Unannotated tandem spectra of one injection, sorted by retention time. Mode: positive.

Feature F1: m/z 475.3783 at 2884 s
peak_mz | height
----- | -----
141.0778 | 322
155.1591 | 105
167.0107 | 36
169.1970 | 226
269.0243 | 37
289.1475 | 1000
303.1535 | 323
307.1767 | 499
317.1118 | 480
319.3954 | 40
321.2593 | 142
325.3191 | 34
335.3284 | 103
340.3354 | 68
343.1929 | 36
386.4700 | 69
415.4250 | 133
416.4149 | 53
419.3798 | 133
456.4000 | 133
458.3439 | 79
466.8465 | 40

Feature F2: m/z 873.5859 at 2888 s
peak_mz | height
----- | -----
136.9878 | 31
179.1901 | 22
184.0731 | 504
185.0766 | 44
206.9192 | 29
265.2560 | 32
275.0204 | 25
283.0184 | 1000
395.2952 | 29
397.0522 | 31
458.7775 | 29
591.5332 | 222
780.9618 | 26
826.7595 | 28

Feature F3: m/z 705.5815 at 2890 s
peak_mz | height
----- | -----
124.9998 | 24
184.0732 | 1000
185.0769 | 259
186.0776 | 108

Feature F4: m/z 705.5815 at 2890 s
peak_mz | height
----- | -----
184.0159 | 1000
185.0115 | 326
186.0378 | 145
687.6541 | 197

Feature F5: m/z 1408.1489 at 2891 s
peak_mz | height
----- | -----
686.6515 | 31
703.6364 | 840
704.6240 | 1000
705.5948 | 371
717.7361 | 31
718.7163 | 43
886.6871 | 466
887.7258 | 826
888.6941 | 317

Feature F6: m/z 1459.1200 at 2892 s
peak_mz | height
----- | -----
703.5978 | 497
704.6035 | 63
717.7417 | 39
755.4625 | 22
756.6075 | 717
757.3131 | 21
770.6410 | 63
939.0725 | 57
939.7705 | 1000
1106.7444 | 34

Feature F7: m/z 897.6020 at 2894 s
peak_mz | height
----- | -----
282.9256 | 139
287.3436 | 116
309.2107 | 120
363.2089 | 203
466.2676 | 121
574.5118 | 313
615.6224 | 111
633.2855 | 136
637.5774 | 1000
639.7214 | 178
655.5713 | 352
656.2771 | 166
714.5037 | 164
726.8813 | 192
765.7935 | 208
769.8986 | 132
838.3575 | 296
838.9950 | 110
854.6075 | 166
858.7434 | 229
879.5969 | 421
881.2798 | 212

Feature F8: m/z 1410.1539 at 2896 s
peak_mz | height
----- | -----
125.0000 | 52
184.0731 | 1000
185.0767 | 227
186.0774 | 132
1297.6365 | 27

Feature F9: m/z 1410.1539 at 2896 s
peak_mz | height
----- | -----
687.7401 | 25
688.6248 | 26
703.6671 | 204
704.7202 | 803
705.6105 | 1000
706.6510 | 713
707.7334 | 198
718.7760 | 26
720.7451 | 39
809.7170 | 20
886.8252 | 76
887.7889 | 321
888.7494 | 656
889.6925 | 714
890.7063 | 268
1059.2458 | 27

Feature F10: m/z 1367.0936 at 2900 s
peak_mz | height
----- | -----
664.6037 | 1000
678.5657 | 106
685.7075 | 21
703.6083 | 542
704.4188 | 31
717.7626 | 59
788.6250 | 21
847.6338 | 868
886.7756 | 34

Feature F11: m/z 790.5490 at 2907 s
peak_mz | height
----- | -----
183.9954 | 643
401.4025 | 87
461.3697 | 53
478.5039 | 41
496.4622 | 118
525.4329 | 78
538.1389 | 44
591.3427 | 68
603.6738 | 105
604.5679 | 99
605.5835 | 641
607.6486 | 99
632.9224 | 57
647.6549 | 39
653.5398 | 61
692.5811 | 1000
695.7272 | 103
702.6465 | 48
731.5627 | 370
760.3812 | 107
772.6924 | 32
773.6229 | 58

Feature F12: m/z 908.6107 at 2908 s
peak_mz | height
----- | -----
184.0726 | 353
228.7815 | 53
235.1574 | 56
244.8743 | 57
250.2543 | 81
253.8351 | 58
328.9569 | 481
329.9594 | 1000
330.9599 | 230
333.8476 | 58
373.2003 | 63
374.1687 | 54
380.1133 | 72
388.0308 | 356
389.0333 | 937
390.0334 | 285
600.2402 | 57
695.4548 | 88
707.4614 | 206
759.7053 | 57
830.2292 | 57
849.4593 | 110

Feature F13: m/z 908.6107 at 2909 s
peak_mz | height
----- | -----
184.1374 | 27
329.0898 | 34
330.0776 | 65
357.0548 | 36
388.0751 | 120
389.1266 | 337
390.1010 | 28
430.1868 | 29
671.0362 | 37
687.6893 | 22
725.6642 | 142
849.6228 | 1000
850.5590 | 110
890.6819 | 43

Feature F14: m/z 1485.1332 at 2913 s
peak_mz | height
----- | -----
703.5878 | 538
704.6227 | 49
717.6078 | 31
780.5494 | 51
781.6327 | 100
782.6001 | 865
795.7426 | 21
796.6373 | 92
906.6411 | 22
963.6813 | 60
964.8297 | 141
965.6882 | 1000
966.7308 | 23

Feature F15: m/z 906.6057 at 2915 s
peak_mz | height
----- | -----
184.1689 | 200
242.2694 | 68
286.9562 | 89
295.0865 | 123
302.2903 | 94
388.0810 | 65
485.3716 | 70
503.4305 | 76
525.4537 | 30
540.6794 | 54
622.9506 | 225
723.4231 | 74
765.7811 | 131
768.6085 | 205
831.1210 | 87
842.6987 | 184
846.5575 | 312
847.8965 | 667
848.6818 | 1000
871.6340 | 117

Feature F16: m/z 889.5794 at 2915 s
peak_mz | height
----- | -----
345.2164 | 93
369.9615 | 165
393.1580 | 170
527.0756 | 75
585.5360 | 94
629.6917 | 1000
630.3348 | 120
647.8661 | 128
688.6692 | 120
703.7880 | 70
706.8018 | 86
747.7953 | 63
765.4990 | 139
801.7961 | 123
815.6261 | 137
818.7695 | 175
819.5677 | 208
847.8521 | 272
851.3580 | 309
853.9703 | 60
871.8744 | 499
872.7975 | 140

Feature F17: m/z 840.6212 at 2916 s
peak_mz | height
----- | -----
184.1168 | 658
343.2635 | 197
527.4003 | 215
558.3491 | 324
570.3561 | 175
580.5410 | 152
603.4519 | 175
653.8047 | 159
655.5641 | 1000
666.7411 | 158
728.8337 | 127
738.2911 | 303
742.8809 | 251
754.7277 | 130
766.6755 | 303
779.5486 | 131
780.5374 | 418
781.6112 | 773
782.5026 | 431
806.3170 | 164
822.5292 | 225
823.5872 | 615

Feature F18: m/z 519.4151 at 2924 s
peak_mz | height
----- | -----
135.1557 | 39
248.1764 | 119
264.3336 | 1000
265.3146 | 909
272.3011 | 169
453.3506 | 157
501.4177 | 55

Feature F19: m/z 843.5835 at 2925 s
peak_mz | height
----- | -----
184.0473 | 355
205.1112 | 252
207.0265 | 133
315.2559 | 272
319.3541 | 181
478.3441 | 210
529.5170 | 137
561.2411 | 170
581.2072 | 197
603.5286 | 208
636.9961 | 220
655.6846 | 251
711.5835 | 120
745.7505 | 437
747.5042 | 295
766.6001 | 121
769.5436 | 295
783.5546 | 1000
784.5596 | 578
811.2361 | 176
825.7351 | 294
826.9304 | 141

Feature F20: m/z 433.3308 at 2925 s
peak_mz | height
----- | -----
98.9842 | 1000
208.9528 | 247
210.9498 | 344
212.9465 | 43
320.9191 | 54
322.9152 | 44

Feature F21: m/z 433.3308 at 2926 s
peak_mz | height
----- | -----
239.0587 | 402
343.1452 | 419
344.9633 | 1000
346.1292 | 572
377.2750 | 284

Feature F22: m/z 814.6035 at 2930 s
peak_mz | height
----- | -----
184.1064 | 1000
207.9780 | 65
478.4188 | 54
487.5208 | 52
504.7746 | 126
548.4622 | 183
574.4701 | 204
627.7134 | 202
628.4918 | 84
716.6232 | 921
755.5624 | 189
756.6235 | 182
771.7246 | 113
787.3986 | 100
796.6415 | 341
798.9573 | 44

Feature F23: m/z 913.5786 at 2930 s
peak_mz | height
----- | -----
95.0853 | 62
168.0108 | 55
184.0729 | 624
227.1788 | 57
271.2404 | 104
283.0184 | 1000
284.0219 | 382
285.0222 | 152
285.2592 | 73
295.2408 | 182
313.2522 | 434
318.1450 | 61
341.3048 | 637
369.2773 | 542
387.2924 | 83
538.9774 | 57
539.8678 | 51
629.5511 | 66
631.5566 | 155
633.0160 | 55
653.5469 | 336
671.5625 | 60

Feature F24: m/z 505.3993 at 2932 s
peak_mz | height
----- | -----
165.1422 | 578
221.0717 | 441
223.1945 | 181
255.2372 | 477
285.1940 | 411
417.0426 | 988
463.5342 | 1000
487.5269 | 939
497.5233 | 930

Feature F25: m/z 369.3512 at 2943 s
peak_mz | height
----- | -----
135.0774 | 403
147.0540 | 335
149.1560 | 248
161.0877 | 560
163.0878 | 192
175.0856 | 353
189.0756 | 457
203.1316 | 442
215.0758 | 412
217.1248 | 265
219.1369 | 341
229.2050 | 291
233.1474 | 756
243.1628 | 1000
245.2106 | 167
247.2354 | 282
257.1789 | 576
259.2145 | 582
273.3092 | 514
285.2711 | 253
287.2267 | 671
313.2565 | 231

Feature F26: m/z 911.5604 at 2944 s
peak_mz | height
----- | -----
282.9995 | 419
629.6151 | 187
651.5544 | 1000
652.2667 | 31
669.5771 | 40

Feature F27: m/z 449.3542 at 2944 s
peak_mz | height
----- | -----
299.1609 | 425
301.2729 | 817
313.2004 | 1000
385.1239 | 241
391.6788 | 533
430.2539 | 246
431.3676 | 981

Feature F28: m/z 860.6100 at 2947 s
peak_mz | height
----- | -----
120.9661 | 56
124.9997 | 38
184.0730 | 1000
185.0769 | 162
186.0777 | 45
207.9978 | 250
283.0172 | 49
287.2585 | 21
603.5184 | 26
653.5519 | 41
675.5327 | 47

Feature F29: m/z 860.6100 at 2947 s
peak_mz | height
----- | -----
184.0216 | 416
185.0547 | 151
207.9387 | 153
258.2289 | 98
262.2013 | 89
283.0192 | 200
476.5030 | 73
518.4276 | 104
577.0632 | 92
603.7014 | 86
653.6267 | 469
675.0400 | 166
675.6558 | 1000
676.5383 | 64
698.7416 | 71
762.7107 | 115
773.6713 | 495
786.5038 | 71
801.6218 | 245
824.6157 | 68
842.5347 | 232
851.3992 | 136

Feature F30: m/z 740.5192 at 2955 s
peak_mz | height
----- | -----
183.9904 | 133
598.7911 | 43
599.5736 | 1000
681.4980 | 112

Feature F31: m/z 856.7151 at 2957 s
peak_mz | height
----- | -----
183.9752 | 517
335.1745 | 55
482.4470 | 66
505.4606 | 40
567.3433 | 38
588.5443 | 38
603.6246 | 59
606.8167 | 55
617.5183 | 30
635.6823 | 56
657.5646 | 52
699.6144 | 46
755.7960 | 51
769.5952 | 1000
770.4154 | 68
778.6400 | 36
797.5503 | 161
800.7905 | 44
820.6182 | 33
823.6144 | 37
838.5214 | 51
848.1558 | 89

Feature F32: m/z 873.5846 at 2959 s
peak_mz | height
----- | -----
115.9111 | 46
138.0654 | 41
152.0192 | 40
157.2001 | 42
177.2063 | 43
180.0393 | 45
183.1141 | 44
184.0731 | 1000
185.0764 | 107
189.1890 | 46
283.0182 | 583
284.0220 | 114
285.0217 | 67
315.8918 | 42
377.8155 | 51
405.1049 | 43
522.7889 | 44
681.8251 | 42
715.2679 | 59
769.1220 | 46
786.4120 | 79
873.5789 | 102

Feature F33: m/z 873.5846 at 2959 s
peak_mz | height
----- | -----
184.0755 | 93
265.1041 | 48
282.9744 | 329
285.0079 | 83
487.3299 | 55
549.6951 | 84
587.4379 | 136
589.6844 | 197
590.6528 | 120
591.6675 | 787
613.5714 | 1000
629.5737 | 95
631.8257 | 70
666.6978 | 62
688.7318 | 74
775.8787 | 61
786.6293 | 81
814.7476 | 91
830.9536 | 76
841.4886 | 69
855.5769 | 436
856.6473 | 100

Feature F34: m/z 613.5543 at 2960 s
peak_mz | height
----- | -----
129.0705 | 45
147.1286 | 40
157.0100 | 82
159.1582 | 53
169.1118 | 67
171.0768 | 87
185.0791 | 70
189.2428 | 45
197.2231 | 43
199.0986 | 41
203.1744 | 164
269.1435 | 1000
271.3253 | 130
287.2016 | 225
307.1930 | 50
309.2751 | 189
327.2819 | 102
343.3155 | 58
345.1071 | 38
381.4298 | 92
557.4561 | 95
595.3541 | 45

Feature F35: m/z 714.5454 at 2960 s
peak_mz | height
----- | -----
184.0846 | 1000
375.2800 | 26
493.5451 | 25
502.4141 | 41
503.5350 | 24
531.8806 | 23
573.7219 | 108
593.7120 | 33
615.8525 | 23
653.5564 | 26
654.5442 | 193
655.6881 | 70
685.3652 | 94
696.7925 | 43
698.6279 | 48

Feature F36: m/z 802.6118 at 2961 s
peak_mz | height
----- | -----
184.0872 | 1000
209.0435 | 92
490.4118 | 236
519.2313 | 82
530.6121 | 164
568.1998 | 123
581.0516 | 103
609.4070 | 128
626.3186 | 131
661.4944 | 131
678.5640 | 99
679.8378 | 165
683.5638 | 84
699.4233 | 125
704.4872 | 82
741.5719 | 84
742.4028 | 111
744.5695 | 180
784.4454 | 433
785.6957 | 174
787.2273 | 115
800.3523 | 140

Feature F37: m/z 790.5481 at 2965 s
peak_mz | height
----- | -----
184.0502 | 508
207.0531 | 63
207.9810 | 43
583.6881 | 36
584.5390 | 124
591.3972 | 36
603.6481 | 78
604.8492 | 161
605.6006 | 1000
606.5684 | 24
649.5398 | 335
650.3403 | 28
692.6071 | 200
729.6434 | 26
731.5865 | 102
747.5521 | 50
772.6528 | 503
773.6956 | 30

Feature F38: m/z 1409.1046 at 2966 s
peak_mz | height
----- | -----
685.6840 | 21
703.5956 | 612
704.6199 | 64
705.7281 | 46
706.5997 | 765
717.6367 | 41
720.5928 | 72
886.7633 | 36
887.7821 | 37
888.8804 | 82
889.6539 | 1000

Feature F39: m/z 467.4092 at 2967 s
peak_mz | height
----- | -----
109.0686 | 163
123.0916 | 142
137.1164 | 119
155.0826 | 624
187.1667 | 224
239.2542 | 1000
243.0596 | 139
344.2227 | 272
410.3828 | 329
430.8734 | 202
465.1610 | 282

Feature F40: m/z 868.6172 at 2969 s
peak_mz | height
----- | -----
184.0469 | 350
207.9501 | 605
438.4878 | 212
503.3811 | 206
584.3099 | 287
586.3104 | 255
611.2975 | 636
628.3301 | 573
683.9478 | 357
685.5505 | 816
692.5703 | 229
701.6982 | 336
730.5656 | 181
768.8197 | 181
781.6387 | 598
783.6475 | 212
804.7557 | 224
809.5298 | 949
832.5670 | 311
849.8337 | 402
850.6030 | 1000
859.4130 | 544

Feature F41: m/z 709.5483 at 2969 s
peak_mz | height
----- | -----
124.9994 | 23
184.0730 | 1000
185.0766 | 391
186.0774 | 300
187.0807 | 50

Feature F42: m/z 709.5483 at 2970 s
peak_mz | height
----- | -----
184.0121 | 1000
185.0307 | 409
185.9782 | 317
187.0679 | 55

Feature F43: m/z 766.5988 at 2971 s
peak_mz | height
----- | -----
184.0615 | 149
583.5968 | 178
584.5531 | 21
603.5804 | 23
623.6697 | 94
624.5609 | 139
625.6049 | 1000
626.6749 | 22
668.4968 | 450
681.6770 | 34
707.4857 | 868
708.5923 | 239
723.7256 | 22
748.7122 | 30
749.6702 | 50

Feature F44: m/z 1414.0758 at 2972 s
peak_mz | height
----- | -----
706.5814 | 830
707.5902 | 1000
708.5764 | 222
720.6129 | 121
721.6279 | 140
722.6117 | 37
889.6742 | 45
890.6746 | 67
891.8036 | 21
1354.0142 | 44
1355.0670 | 27

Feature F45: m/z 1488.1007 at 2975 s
peak_mz | height
----- | -----
703.6367 | 21
704.7248 | 30
706.5692 | 675
707.6115 | 20
720.6575 | 124
780.7058 | 24
782.5488 | 1000
783.5973 | 65
784.7870 | 42
796.6384 | 156
889.6245 | 42
965.6361 | 69
966.8013 | 35
967.7611 | 37
1429.0854 | 55

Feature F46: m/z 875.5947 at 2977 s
peak_mz | height
----- | -----
269.0096 | 105
314.2759 | 95
353.0191 | 214
551.9250 | 98
615.6864 | 460
690.7478 | 1000
692.4706 | 154
715.6274 | 97
716.6200 | 107
728.6906 | 193
729.5015 | 214
730.2120 | 170
752.3855 | 99
788.6499 | 480
789.5883 | 125
793.6571 | 141
794.8749 | 114
815.5391 | 283
816.6816 | 256
856.9464 | 224
857.7919 | 532
867.5062 | 94

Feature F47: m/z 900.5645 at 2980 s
peak_mz | height
----- | -----
184.1875 | 179
283.0151 | 567
284.0199 | 121
314.0192 | 178
489.2949 | 127
617.5111 | 194
618.5813 | 204
636.8040 | 88
640.4731 | 1000
660.5321 | 92
673.6641 | 98
706.7892 | 263
715.7755 | 580
813.6121 | 143
840.9777 | 150
841.7880 | 383
864.8689 | 107
878.6584 | 240
882.0081 | 157
882.8263 | 387
883.4991 | 290
890.7161 | 128

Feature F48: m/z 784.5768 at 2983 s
peak_mz | height
----- | -----
183.9928 | 1000
185.0408 | 223
186.0353 | 65
262.0258 | 72
501.3599 | 42
503.4901 | 35
577.5685 | 41
601.6094 | 33
697.6039 | 39
725.6472 | 244
766.7067 | 52

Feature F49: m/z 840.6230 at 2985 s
peak_mz | height
----- | -----
184.0638 | 443
311.2518 | 70
464.4753 | 130
502.3969 | 158
504.5112 | 108
528.6733 | 93
581.6157 | 117
649.5837 | 107
652.8519 | 141
655.5779 | 175
668.5938 | 111
673.6575 | 75
693.7966 | 95
698.0127 | 157
742.7565 | 87
753.6289 | 124
755.6113 | 102
781.6941 | 1000
797.1505 | 109
807.5299 | 79
822.7314 | 664
823.9257 | 331

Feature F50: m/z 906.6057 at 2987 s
peak_mz | height
----- | -----
311.2798 | 173
341.3258 | 93
362.4114 | 137
388.0917 | 86
491.3228 | 107
502.3565 | 88
527.4932 | 119
628.4324 | 118
646.8298 | 86
650.6312 | 223
651.7902 | 105
714.4014 | 86
721.7493 | 91
744.6484 | 276
844.6499 | 117
847.9202 | 1000
848.6187 | 224
874.7144 | 209
875.5718 | 161
880.4326 | 147
886.8046 | 127
888.7515 | 643

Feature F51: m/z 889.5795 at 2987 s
peak_mz | height
----- | -----
184.0605 | 75
282.9598 | 580
284.0805 | 184
328.0479 | 43
353.0699 | 47
424.3512 | 71
544.5262 | 44
590.5150 | 44
606.6185 | 201
607.5585 | 330
628.6527 | 77
629.6717 | 770
632.6736 | 53
662.6444 | 58
690.7001 | 52
704.8071 | 85
706.6576 | 1000
727.6267 | 95
740.3887 | 55
804.5707 | 125
831.4446 | 48
871.9183 | 257

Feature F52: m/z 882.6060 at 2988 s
peak_mz | height
----- | -----
184.0046 | 647
287.1278 | 188
428.2821 | 393
430.2696 | 322
441.1855 | 94
545.0491 | 236
605.7537 | 256
609.3392 | 222
632.4352 | 474
690.4656 | 196
715.8699 | 325
795.6851 | 451
822.8657 | 339
823.6782 | 1000
837.6763 | 701
841.7112 | 422
846.7306 | 331
865.0392 | 411
865.6949 | 190

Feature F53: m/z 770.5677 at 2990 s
peak_mz | height
----- | -----
184.0421 | 1000
205.1095 | 25
219.2193 | 28
334.3192 | 31
514.3737 | 28
528.5754 | 26
552.4282 | 156
587.4967 | 26

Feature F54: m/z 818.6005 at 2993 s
peak_mz | height
----- | -----
166.1053 | 168
184.0569 | 90
257.9946 | 53
397.2757 | 176
511.7000 | 181
561.4269 | 190
635.5811 | 1000
676.7198 | 170
720.7836 | 86
760.0369 | 137
775.1583 | 188
782.0889 | 90
800.7324 | 223

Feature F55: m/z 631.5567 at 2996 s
peak_mz | height
----- | -----
271.1994 | 49
272.2657 | 67
273.2496 | 40
341.2949 | 521
342.2896 | 1000
343.2795 | 618
346.3577 | 27
613.5100 | 26

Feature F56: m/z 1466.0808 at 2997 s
peak_mz | height
----- | -----
706.6595 | 72
707.7175 | 49
720.7188 | 22
732.6371 | 745
733.6257 | 1000
734.6813 | 205
746.6926 | 86
747.6132 | 167
748.8319 | 36
758.6645 | 21
759.6469 | 27
760.6093 | 117
915.8687 | 57
916.7975 | 151
1406.1482 | 44
1407.3114 | 53

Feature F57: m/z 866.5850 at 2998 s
peak_mz | height
----- | -----
184.1182 | 477
283.0124 | 199
291.1719 | 236
486.6684 | 238
504.4362 | 156
523.8973 | 130
540.7794 | 317
541.6874 | 406
542.6108 | 601
604.2835 | 127
608.4841 | 175
611.4718 | 336
663.7778 | 384
699.9059 | 310
702.5001 | 268
704.8499 | 383
743.4725 | 156
769.7325 | 252
797.9280 | 249
808.2734 | 1000
831.0680 | 427
848.7570 | 465

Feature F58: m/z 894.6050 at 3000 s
peak_mz | height
----- | -----
207.9789 | 262
264.8757 | 515
310.9423 | 297
367.2574 | 490
491.4277 | 438
576.6915 | 333
594.5217 | 405
634.5677 | 367
700.9004 | 717
701.8624 | 720
709.5599 | 288
743.8552 | 361
758.5089 | 297
832.1368 | 471
833.6456 | 290
848.5883 | 325
849.7043 | 474
865.6110 | 373
871.6176 | 896
875.6709 | 795
876.4742 | 876
885.7393 | 1000

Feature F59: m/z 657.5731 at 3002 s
peak_mz | height
----- | -----
145.1532 | 140
185.0832 | 177
201.1522 | 178
203.1995 | 221
204.2047 | 177
215.2686 | 252
216.1659 | 164
267.2699 | 153
268.2801 | 125
297.2523 | 117
298.3046 | 203
299.3484 | 159
341.3941 | 428
342.3162 | 424
343.3580 | 321
354.3926 | 122
371.3643 | 266
372.4053 | 1000
373.3563 | 698
583.5833 | 184
601.6150 | 181
639.5920 | 208

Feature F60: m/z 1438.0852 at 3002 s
peak_mz | height
----- | -----
706.5858 | 854
707.6500 | 20
720.5996 | 119
732.6238 | 1000
733.6761 | 36
746.6211 | 129
889.5894 | 57
915.6967 | 65
1379.0482 | 47

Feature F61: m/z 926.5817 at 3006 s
peak_mz | height
----- | -----
283.1263 | 122
298.9932 | 109
345.2655 | 75
569.1404 | 88
580.7062 | 70
584.6729 | 63
602.7305 | 79
643.4330 | 101
644.5854 | 73
665.7438 | 146
666.6019 | 1000
667.5452 | 82
670.3935 | 83
685.5225 | 161
732.6599 | 819
777.7549 | 59
787.4071 | 68
815.6849 | 109
853.7896 | 63
881.6375 | 73
908.1543 | 152
909.0040 | 410

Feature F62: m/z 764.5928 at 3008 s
peak_mz | height
----- | -----
184.0311 | 355
524.4850 | 24
579.6635 | 76
623.5485 | 1000
666.6084 | 332
705.4880 | 21
706.6251 | 276

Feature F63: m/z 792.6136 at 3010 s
peak_mz | height
----- | -----
184.0557 | 470
185.1166 | 27
522.4299 | 36
524.6711 | 21
586.6676 | 23
605.8088 | 43
606.7084 | 74
607.5909 | 177
609.5242 | 276
612.8107 | 28
651.6285 | 126
694.6514 | 352
733.5625 | 1000
734.7246 | 140
774.7383 | 214
775.6437 | 36

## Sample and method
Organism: Homo sapiens
Acquired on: LTQ Orbitrap Velos
Preparation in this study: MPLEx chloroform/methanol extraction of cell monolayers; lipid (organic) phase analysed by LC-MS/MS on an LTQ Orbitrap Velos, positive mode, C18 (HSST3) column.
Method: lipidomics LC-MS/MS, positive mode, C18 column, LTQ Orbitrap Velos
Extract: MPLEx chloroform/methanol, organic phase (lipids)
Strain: Calu-3
Time: 36 h
Treatment: mock infection
Material: cultured lung cells, lipid extract
Project: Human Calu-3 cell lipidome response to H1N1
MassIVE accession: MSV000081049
